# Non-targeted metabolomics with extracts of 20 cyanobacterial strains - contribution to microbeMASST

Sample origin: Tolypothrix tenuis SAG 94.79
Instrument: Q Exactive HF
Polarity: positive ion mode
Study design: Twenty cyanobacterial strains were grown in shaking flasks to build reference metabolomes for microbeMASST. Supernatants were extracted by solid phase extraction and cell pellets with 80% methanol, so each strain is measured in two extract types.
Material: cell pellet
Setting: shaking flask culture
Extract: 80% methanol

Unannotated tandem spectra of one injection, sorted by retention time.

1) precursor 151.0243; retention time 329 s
* 81.0702:273
* 95.0860:491
* 109.0654:345
* 109.1016:345
* 116.9663:242
* 123.0814:301
* 128.0197:266
* 151.0244:1000

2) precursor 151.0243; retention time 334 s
* 56.9193:182
* 95.0860:486
* 105.0704:222
* 107.0862:230
* 109.0654:568
* 109.1017:209
* 128.0196:475
* 151.0244:1000

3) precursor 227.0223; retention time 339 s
* 51.0753:268
* 62.9644:229
* 88.0353:243
* 90.9772:580
* 158.9050:242
* 212.2405:235
* 227.0214:1000

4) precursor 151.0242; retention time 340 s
* 54.0090:211
* 67.0547:225
* 95.0858:308
* 105.0699:281
* 109.0644:215
* 117.9664:226
* 123.0804:280
* 128.0195:277
* 151.0235:1000

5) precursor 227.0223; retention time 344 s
* 50.0580:209
* 86.0969:273
* 90.9770:488
* 203.9393:248
* 227.0214:1000

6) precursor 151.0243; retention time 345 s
* 52.9377:171
* 67.0549:198
* 81.0700:219
* 93.0698:203
* 95.0858:349
* 105.0698:326
* 109.0647:230
* 117.9668:202
* 151.0239:1000

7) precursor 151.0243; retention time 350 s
* 81.0704:306
* 95.0862:366
* 95.9494:201
* 105.0709:306
* 109.0654:266
* 116.9668:242
* 123.0815:234
* 128.0029:220
* 128.0194:348
* 151.0245:1000

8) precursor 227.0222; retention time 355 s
* 69.0704:373
* 86.0967:342
* 90.9771:812
* 183.1177:292
* 203.9380:299
* 227.0213:1000

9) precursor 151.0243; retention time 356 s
* 67.0551:221
* 68.9830:244
* 81.0704:344
* 89.0604:225
* 95.0863:238
* 101.8858:226
* 117.9661:286
* 123.0806:353
* 151.0245:1000

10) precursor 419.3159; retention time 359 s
* 57.0706:503
* 71.0862:1000
* 85.1017:412
* 149.0236:833
* 217.9386:107
* 217.9628:148
* 303.3233:71

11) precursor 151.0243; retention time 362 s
* 67.0551:284
* 105.0702:450
* 109.0647:320
* 117.9664:234
* 151.0245:1000

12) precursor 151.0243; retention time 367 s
* 81.0703:343
* 105.0697:222
* 109.0649:323
* 123.0805:323
* 128.0197:237
* 151.0236:1000

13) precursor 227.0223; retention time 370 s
* 90.9771:655
* 112.9427:264
* 203.9370:290
* 227.0184:1000

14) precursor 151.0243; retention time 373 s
* 81.0704:498
* 95.0862:432
* 105.0701:332
* 123.0809:307
* 128.0188:314
* 151.0244:1000

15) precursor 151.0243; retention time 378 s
* 52.9474:344
* 81.0704:490
* 95.0855:381
* 105.0034:311
* 105.0701:327
* 123.0794:311
* 128.0199:274
* 151.0237:1000

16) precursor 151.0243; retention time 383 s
* 81.0708:276
* 95.0855:263
* 105.0702:223
* 107.0855:224
* 109.1017:193
* 118.0361:196
* 151.0240:1000

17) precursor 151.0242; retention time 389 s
* 64.9127:291
* 92.9668:274
* 95.0859:483
* 103.9114:270
* 109.0649:637
* 133.1019:280
* 140.9814:249
* 151.0240:1000

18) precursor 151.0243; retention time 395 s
* 72.9991:248
* 81.0702:465
* 93.0701:325
* 95.0863:293
* 99.1239:258
* 105.0701:334
* 109.0648:339
* 123.0803:295
* 151.0243:1000

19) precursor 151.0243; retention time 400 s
* 67.0548:256
* 81.0702:258
* 93.0702:281
* 105.0704:250
* 123.0803:232
* 128.0191:311
* 144.0954:233
* 151.0242:1000

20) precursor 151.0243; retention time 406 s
* 67.0547:234
* 93.0365:227
* 95.0854:235
* 105.0702:227
* 109.0651:293
* 109.1024:292
* 123.1169:223
* 128.0195:305
* 133.1016:293
* 151.0242:1000

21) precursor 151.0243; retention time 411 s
* 53.9063:182
* 81.0705:235
* 93.0702:206
* 107.0858:213
* 109.0647:298
* 109.1020:201
* 123.0805:268
* 126.1707:203
* 128.0194:401
* 151.0244:1000

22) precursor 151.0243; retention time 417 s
* 67.0546:235
* 81.0705:406
* 93.0702:269
* 95.0859:406
* 107.0856:268
* 109.0651:425
* 109.1012:316
* 123.0803:230
* 128.0198:304
* 151.0245:1000

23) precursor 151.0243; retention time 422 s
* 77.1035:248
* 81.0703:453
* 93.0706:470
* 95.0859:473
* 105.0703:448
* 109.0652:484
* 123.0802:450
* 128.0192:333
* 151.0246:1000

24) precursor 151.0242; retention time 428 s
* 73.0474:213
* 95.0860:254
* 109.0649:321
* 109.9709:183
* 123.0806:362
* 143.8493:204
* 151.0239:1000

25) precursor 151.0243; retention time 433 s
* 79.0538:297
* 81.0707:579
* 95.0863:328
* 105.0703:297
* 109.0648:427
* 128.0199:346
* 151.0249:1000

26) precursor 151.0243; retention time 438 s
* 81.0707:219
* 95.0860:234
* 109.0652:198
* 109.1018:254
* 123.0814:205
* 128.0200:297
* 151.0240:1000

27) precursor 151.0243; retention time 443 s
* 81.0703:278
* 93.0704:237
* 95.0858:316
* 105.0703:194
* 107.0858:186
* 108.8578:172
* 109.0649:267
* 128.0195:266
* 151.0242:1000

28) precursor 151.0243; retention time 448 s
* 81.0705:386
* 95.0858:354
* 109.0653:344
* 118.0348:201
* 128.0194:293
* 133.1015:276
* 151.0243:1000

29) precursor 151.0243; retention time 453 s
* 81.0707:344
* 95.0859:463
* 109.0651:376
* 109.1014:420
* 117.9659:315
* 128.0195:416
* 146.0294:283
* 151.0238:1000

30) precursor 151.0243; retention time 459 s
* 93.0372:327
* 93.0552:284
* 95.0853:359
* 109.0648:450
* 123.0800:473
* 128.0192:472
* 151.0239:1000

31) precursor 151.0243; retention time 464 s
* 67.0551:251
* 81.0702:382
* 91.0581:356
* 95.0860:399
* 105.0699:349
* 109.0648:621
* 122.0023:240
* 123.0808:301
* 128.0190:543
* 151.0243:1000

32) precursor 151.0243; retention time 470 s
* 55.9901:390
* 66.0485:419
* 81.0703:878
* 85.9995:421
* 95.0862:630
* 109.0653:383
* 109.1016:426
* 123.0806:873
* 128.0196:437
* 151.0241:1000

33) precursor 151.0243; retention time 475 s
* 54.0025:193
* 70.0675:218
* 95.0860:385
* 105.0700:249
* 107.0860:234
* 109.0649:494
* 123.0809:242
* 151.0240:1000

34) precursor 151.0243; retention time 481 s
* 67.0545:297
* 81.0699:318
* 95.0865:421
* 105.0703:360
* 109.0654:637
* 128.0194:358
* 147.9868:260
* 151.0243:1000

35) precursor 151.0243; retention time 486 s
* 54.0303:291
* 81.0702:543
* 93.0703:355
* 95.0855:355
* 107.8661:334
* 109.0651:702
* 123.0809:382
* 128.0189:490
* 151.0240:1000

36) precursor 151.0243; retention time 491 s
* 81.0703:332
* 100.0248:358
* 104.9960:234
* 105.0705:464
* 109.0649:406
* 110.9800:255
* 128.0192:549
* 151.0241:1000

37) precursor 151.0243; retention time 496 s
* 73.0474:234
* 81.0706:290
* 95.0863:387
* 100.0249:334
* 105.0708:265
* 107.0862:257
* 114.9310:239
* 123.0806:289
* 128.0199:390
* 151.0245:1000

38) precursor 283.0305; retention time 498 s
* 100.1038:29
* 192.2267:29
* 266.9993:122
* 268.9781:1000

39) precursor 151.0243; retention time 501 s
* 81.0704:329
* 93.0707:316
* 95.0859:587
* 100.0244:519
* 104.9335:362
* 105.0702:302
* 109.0654:547
* 109.1012:350
* 128.0194:692
* 151.0246:1000

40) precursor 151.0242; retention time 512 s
* 67.0549:240
* 93.0365:248
* 95.0858:311
* 107.0858:311
* 109.0652:440
* 128.0191:249
* 146.0304:301
* 151.0247:1000

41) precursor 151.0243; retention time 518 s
* 51.0644:214
* 74.0480:201
* 95.0857:432
* 100.0247:375
* 105.0703:239
* 107.0857:234
* 123.0810:251
* 128.0190:330
* 151.0244:1000

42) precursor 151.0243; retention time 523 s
* 67.0551:278
* 81.0705:539
* 93.0546:337
* 95.0860:547
* 105.0701:383
* 109.0655:497
* 123.0444:451
* 123.0807:561
* 146.0294:284
* 151.0249:1000

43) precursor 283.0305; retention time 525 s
* 68.9833:26
* 219.8972:112
* 267.0001:105
* 268.9456:49
* 268.9779:1000

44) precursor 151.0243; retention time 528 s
* 81.0702:440
* 95.0857:392
* 109.0649:407
* 128.0199:320
* 151.0240:1000

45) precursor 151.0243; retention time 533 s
* 81.0708:467
* 95.0863:614
* 109.0653:672
* 112.0923:357
* 123.0804:505
* 128.0193:709
* 146.0300:413
* 151.0241:1000

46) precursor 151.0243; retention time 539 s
* 67.0546:210
* 81.0703:360
* 95.0494:317
* 109.0650:381
* 112.9626:224
* 128.0195:428
* 133.1024:277
* 151.0240:1000

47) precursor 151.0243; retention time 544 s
* 55.0576:299
* 73.0922:263
* 81.0704:470
* 95.0857:612
* 105.0701:381
* 109.1329:341
* 128.0190:300
* 151.0243:1000

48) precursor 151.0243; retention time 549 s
* 81.0703:556
* 95.0860:981
* 107.0861:447
* 109.0654:654
* 128.0192:626
* 133.1011:416
* 151.0242:1000

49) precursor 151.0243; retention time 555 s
* 81.0701:524
* 86.9929:299
* 95.0854:473
* 109.0656:467
* 109.1016:308
* 123.0805:628
* 128.0190:578
* 151.0236:1000

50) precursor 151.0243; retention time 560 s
* 51.9936:195
* 61.0663:211
* 81.0703:442
* 95.0858:323
* 100.0253:290
* 109.0654:361
* 109.1016:293
* 123.0806:314
* 128.0198:279
* 151.0245:1000

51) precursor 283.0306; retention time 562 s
* 92.0640:44
* 219.8961:122
* 242.1384:48
* 262.2352:39
* 267.0007:124
* 268.9775:1000

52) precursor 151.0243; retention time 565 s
* 95.0856:472
* 100.0249:351
* 109.0650:430
* 109.1014:495
* 128.0190:550
* 133.1002:271
* 151.0237:1000

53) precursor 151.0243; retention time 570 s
* 67.0552:243
* 81.0702:297
* 107.9503:215
* 109.0649:351
* 117.9667:229
* 128.0196:384
* 151.0243:1000

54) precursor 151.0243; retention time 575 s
* 54.9171:210
* 91.1087:219
* 95.0858:332
* 100.0253:257
* 109.0650:344
* 109.1014:295
* 127.1267:233
* 128.0195:302
* 151.0241:1000

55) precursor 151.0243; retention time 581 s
* 63.0177:253
* 81.0704:335
* 95.0863:489
* 109.1012:462
* 116.0053:386
* 123.0809:335
* 123.9451:255
* 128.0193:560
* 148.0832:265
* 151.0246:1000

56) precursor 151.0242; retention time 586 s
* 81.0703:326
* 95.0860:307
* 105.0706:373
* 109.0653:304
* 143.0048:219
* 151.0246:1000

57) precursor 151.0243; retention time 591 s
* 93.0706:222
* 95.0859:507
* 100.0247:288
* 123.1163:259
* 151.0244:1000

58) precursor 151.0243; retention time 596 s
* 56.9536:278
* 81.0706:337
* 91.0576:224
* 95.0860:342
* 105.0701:270
* 109.0648:356
* 123.0805:388
* 128.0195:526
* 151.0243:1000

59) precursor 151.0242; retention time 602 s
* 81.0703:442
* 93.0541:256
* 95.0492:318
* 95.0859:451
* 105.0694:441
* 107.0859:280
* 109.0652:474
* 123.0804:450
* 128.0187:500
* 151.0244:1000

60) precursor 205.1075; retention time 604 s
* 99.0240:12
* 137.0084:32
* 153.0033:188
* 155.0190:224
* 171.0139:1000
* 179.0553:25
* 181.0719:17
* 194.0302:17
* 197.0659:214

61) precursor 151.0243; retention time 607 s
* 51.9217:248
* 95.0859:447
* 109.0652:495
* 123.0807:321
* 128.0194:510
* 151.0245:1000

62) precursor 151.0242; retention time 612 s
* 81.0704:347
* 95.0859:623
* 109.0654:495
* 128.0193:455
* 142.0407:369
* 151.0246:1000

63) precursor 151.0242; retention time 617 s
* 67.0548:262
* 81.0702:305
* 95.0855:330
* 100.0251:204
* 105.0700:219
* 109.0650:440
* 128.0195:427
* 151.0243:1000

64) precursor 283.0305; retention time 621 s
* 64.7775:34
* 79.2767:39
* 88.6808:35
* 219.9011:70
* 266.9983:194
* 268.9775:1000

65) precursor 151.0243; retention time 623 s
* 81.0700:305
* 86.9927:266
* 93.0699:359
* 95.0857:342
* 100.0241:309
* 109.0648:339
* 128.0193:398
* 151.0243:1000

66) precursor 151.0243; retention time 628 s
* 95.0495:268
* 95.0857:434
* 109.0652:409
* 119.1106:201
* 128.0193:301
* 151.0242:1000

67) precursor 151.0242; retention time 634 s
* 70.0163:159
* 80.0852:167
* 81.0704:339
* 91.0575:184
* 95.0860:307
* 109.0652:262
* 123.0811:242
* 128.0197:283
* 151.0247:1000

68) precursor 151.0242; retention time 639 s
* 90.9876:346
* 95.0861:435
* 100.0251:382
* 105.0704:487
* 109.0652:585
* 109.1012:421
* 123.0807:486
* 128.0196:588
* 151.0243:1000

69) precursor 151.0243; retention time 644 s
* 67.0549:371
* 81.0705:307
* 95.0863:620
* 100.0247:472
* 109.0652:406
* 109.1019:322
* 123.1177:317
* 128.0195:544
* 146.0291:279
* 151.0245:1000

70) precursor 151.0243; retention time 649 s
* 81.0705:282
* 85.8999:251
* 95.0861:503
* 107.0862:298
* 109.0658:434
* 109.1015:391
* 123.0806:491
* 128.0191:458
* 146.0315:256
* 151.0246:1000

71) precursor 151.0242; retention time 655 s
* 68.9827:249
* 71.9517:247
* 81.0706:323
* 95.0859:630
* 109.0649:375
* 109.1019:305
* 118.0356:278
* 123.0803:267
* 128.0198:642
* 151.0244:1000

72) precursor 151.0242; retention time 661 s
* 65.0988:256
* 81.0701:660
* 95.0858:512
* 109.0654:298
* 109.1014:467
* 118.0354:251
* 128.0191:458
* 151.0245:1000

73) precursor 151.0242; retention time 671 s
* 81.0703:302
* 93.0704:486
* 95.0860:604
* 105.0702:328
* 109.0654:371
* 109.1017:557
* 118.0353:311
* 123.0804:280
* 128.0193:554
* 151.0243:1000

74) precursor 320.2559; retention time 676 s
* 50.9807:55
* 52.9570:53
* 58.0600:56
* 74.0967:53
* 122.9376:62
* 163.9563:60
* 213.1093:54
* 217.0946:321
* 303.3340:108
* 320.2562:1000

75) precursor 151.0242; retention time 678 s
* 67.0548:362
* 81.0703:576
* 95.0860:403
* 100.0241:365
* 105.0702:339
* 109.0657:374
* 109.1017:327
* 123.0804:367
* 128.0191:527
* 151.0239:1000

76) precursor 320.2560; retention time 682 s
* 143.8843:57
* 154.8989:50
* 183.2015:47
* 202.2575:59
* 217.0981:323
* 255.8743:63
* 303.3268:116
* 320.2563:1000

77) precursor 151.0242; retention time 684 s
* 54.0609:324
* 67.0547:394
* 81.0703:992
* 95.0858:1000
* 109.0647:494
* 109.1013:593
* 128.0190:641
* 151.0242:892

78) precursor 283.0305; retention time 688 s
* 84.9311:54
* 95.0856:62
* 115.8924:54
* 167.8495:54
* 224.2422:73
* 266.9994:117
* 268.9774:1000

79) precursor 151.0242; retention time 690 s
* 81.0704:447
* 93.0700:355
* 95.0858:796
* 109.0653:312
* 109.1016:369
* 128.0193:837
* 151.0239:1000

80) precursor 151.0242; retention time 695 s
* 64.0892:262
* 67.0550:391
* 76.9411:271
* 81.0704:501
* 95.0861:580
* 107.0862:268
* 109.0646:393
* 109.1010:560
* 128.0196:477
* 151.0241:1000

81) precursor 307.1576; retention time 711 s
* 197.0109:236
* 198.9906:205
* 213.0061:492
* 214.9861:484
* 225.0415:161
* 229.0014:1000
* 239.0587:157
* 247.0116:247
* 257.0318:152
* 303.3289:171

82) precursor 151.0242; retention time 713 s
* 67.0548:430
* 81.0702:688
* 95.0857:891
* 105.0699:490
* 107.0850:309
* 109.0650:404
* 109.1015:535
* 116.9438:498
* 128.0193:594
* 151.0242:1000

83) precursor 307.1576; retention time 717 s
* 197.0118:279
* 198.9908:210
* 213.0064:382
* 214.9859:436
* 225.0441:140
* 229.0016:1000
* 232.9960:149
* 241.0377:159
* 247.0108:219
* 257.0324:182

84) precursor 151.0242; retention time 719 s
* 67.0546:524
* 74.8821:266
* 76.1059:223
* 81.0703:454
* 95.0858:695
* 109.1012:618
* 128.0192:471
* 151.0255:1000

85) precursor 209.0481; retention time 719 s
* 69.0706:755
* 97.0345:621
* 97.0655:650
* 203.9379:978
* 209.0468:1000

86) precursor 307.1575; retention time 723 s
* 197.0114:270
* 198.9907:180
* 213.0072:351
* 214.9855:556
* 225.0430:156
* 229.0015:1000
* 232.9962:169
* 241.0380:212
* 247.0118:228
* 257.0327:185

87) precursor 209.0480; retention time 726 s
* 69.0705:253
* 81.0911:228
* 93.0700:254
* 95.0859:255
* 102.0654:243
* 109.1010:254
* 186.9362:280
* 203.9395:289
* 209.0477:1000

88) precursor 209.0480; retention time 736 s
* 81.0704:409
* 86.0957:321
* 88.0361:272
* 190.9999:348
* 203.9382:494
* 209.0476:1000

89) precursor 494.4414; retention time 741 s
* 57.0705:70
* 74.0970:1000
* 175.8092:46
* 303.3266:111
* 428.0726:55

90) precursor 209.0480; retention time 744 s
* 108.1397:388
* 203.9389:443
* 209.0480:1000

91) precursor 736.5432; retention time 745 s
* 53.0647:52
* 57.0706:87
* 74.0970:1000
* 89.0142:50
* 100.0688:49
* 105.1403:59
* 217.7476:243
* 383.1455:57
* 495.2669:116
* 607.3937:57

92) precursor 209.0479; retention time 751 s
* 55.0550:787
* 69.0701:764
* 81.0703:1000
* 83.0859:495
* 95.0859:962
* 97.0650:707
* 109.1012:825
* 121.1011:557
* 135.1171:791
* 191.1800:573

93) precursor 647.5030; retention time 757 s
* 56.9723:37
* 84.9600:99
* 89.9986:39
* 149.9644:34
* 163.8350:38
* 320.2260:158
* 336.2194:75
* 338.2366:1000
* 366.2319:604
* 631.8809:58

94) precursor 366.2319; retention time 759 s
* 56.9655:22
* 84.9603:259
* 102.9704:28
* 224.2798:36
* 303.3280:25
* 320.2260:150
* 336.2212:134
* 338.2366:1000
* 356.2456:25
* 366.2319:226

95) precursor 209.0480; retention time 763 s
* 69.0703:557
* 81.0700:602
* 83.0862:378
* 95.0857:428
* 121.1009:525
* 135.1166:432
* 139.9201:371
* 193.0165:388
* 203.9380:525
* 209.0474:1000

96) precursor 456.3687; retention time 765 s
* 99.0020:61
* 105.0076:67
* 111.0951:62
* 137.0078:76
* 153.0032:221
* 155.0187:240
* 171.0142:1000
* 197.0661:286
* 301.2450:63
* 437.2847:71

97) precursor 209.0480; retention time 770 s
* 50.7505:435
* 53.2554:461
* 59.7013:385
* 64.8601:407
* 94.1706:494
* 106.3377:444
* 106.7000:479
* 209.0490:1000

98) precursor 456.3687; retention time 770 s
* 81.8878:47
* 112.0273:55
* 153.0031:156
* 155.0188:200
* 171.0138:1000
* 197.0659:348
* 218.7555:230
* 225.2220:58
* 303.3282:90
* 345.7640:53

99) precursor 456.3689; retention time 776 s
* 117.9179:53
* 137.0088:78
* 153.0033:230
* 155.0192:176
* 171.0141:1000
* 180.2090:56
* 197.0663:346
* 208.2353:57
* 221.9781:99
* 264.8536:53

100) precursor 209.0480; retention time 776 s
* 81.0705:434
* 93.0697:328
* 135.1165:488
* 140.9735:288
* 177.1280:300
* 209.0481:1000

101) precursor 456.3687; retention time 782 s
* 73.9569:54
* 153.0035:129
* 155.0191:159
* 171.0141:1000
* 197.0658:379
* 327.2191:56
* 433.3527:64

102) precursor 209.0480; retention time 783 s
* 78.9287:303
* 206.9239:319
* 209.0487:1000

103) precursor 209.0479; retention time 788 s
* 55.0548:442
* 69.0708:498
* 209.0473:1000

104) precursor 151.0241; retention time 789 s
* 81.0704:564
* 86.9279:344
* 93.0707:333
* 95.0861:1000
* 105.0703:497
* 109.0653:541
* 109.1011:457
* 123.0805:430
* 151.0243:903

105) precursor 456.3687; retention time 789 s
* 153.0035:177
* 155.0193:178
* 171.0139:1000
* 186.0944:54
* 197.0658:319
* 217.8390:143
* 217.8637:90
* 303.3184:62
* 342.9368:53
* 433.3624:56

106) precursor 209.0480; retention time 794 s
* 80.9311:435
* 134.0293:519
* 209.0476:1000

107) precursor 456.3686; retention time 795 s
* 88.0146:55
* 137.0088:48
* 153.0038:264
* 155.0195:236
* 171.0140:1000
* 181.0714:53
* 197.0656:401
* 217.8374:71
* 217.8624:144
* 370.1585:46

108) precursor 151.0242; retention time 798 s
* 95.0857:990
* 100.0247:577
* 105.0697:708
* 109.0648:801
* 128.0193:787
* 151.0242:1000

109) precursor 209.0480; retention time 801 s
* 199.9870:295
* 209.0480:1000

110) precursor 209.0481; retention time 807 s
* 89.8932:374
* 107.0858:440
* 209.0470:1000

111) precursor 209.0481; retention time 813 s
* 51.9000:255
* 209.0482:1000

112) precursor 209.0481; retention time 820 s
* 59.0056:486
* 59.0640:371
* 73.0474:380
* 207.0338:419
* 209.0491:1000

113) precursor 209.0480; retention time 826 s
* 72.0858:501
* 209.0473:1000

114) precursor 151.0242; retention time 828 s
* 66.9322:325
* 81.0703:378
* 93.0707:279
* 95.0862:502
* 100.0248:353
* 109.0649:406
* 109.1021:346
* 123.0807:452
* 128.0197:536
* 151.0244:1000

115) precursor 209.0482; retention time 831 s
* 89.8886:427
* 91.1292:364
* 95.1243:412
* 119.0044:389
* 134.0966:404
* 151.9783:416
* 167.1494:436
* 192.2274:388
* 209.0481:1000

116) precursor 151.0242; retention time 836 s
* 70.0072:359
* 81.0703:464
* 95.0860:670
* 100.0247:353
* 109.0652:334
* 109.1015:461
* 128.0191:543
* 151.0246:1000

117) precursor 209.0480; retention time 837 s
* 125.9619:676
* 193.0592:690
* 203.9373:767
* 209.0478:1000

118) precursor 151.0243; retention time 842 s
* 81.0707:341
* 95.0858:718
* 100.0248:507
* 105.0704:474
* 109.0649:634
* 128.0190:476
* 146.0298:407
* 151.0243:1000
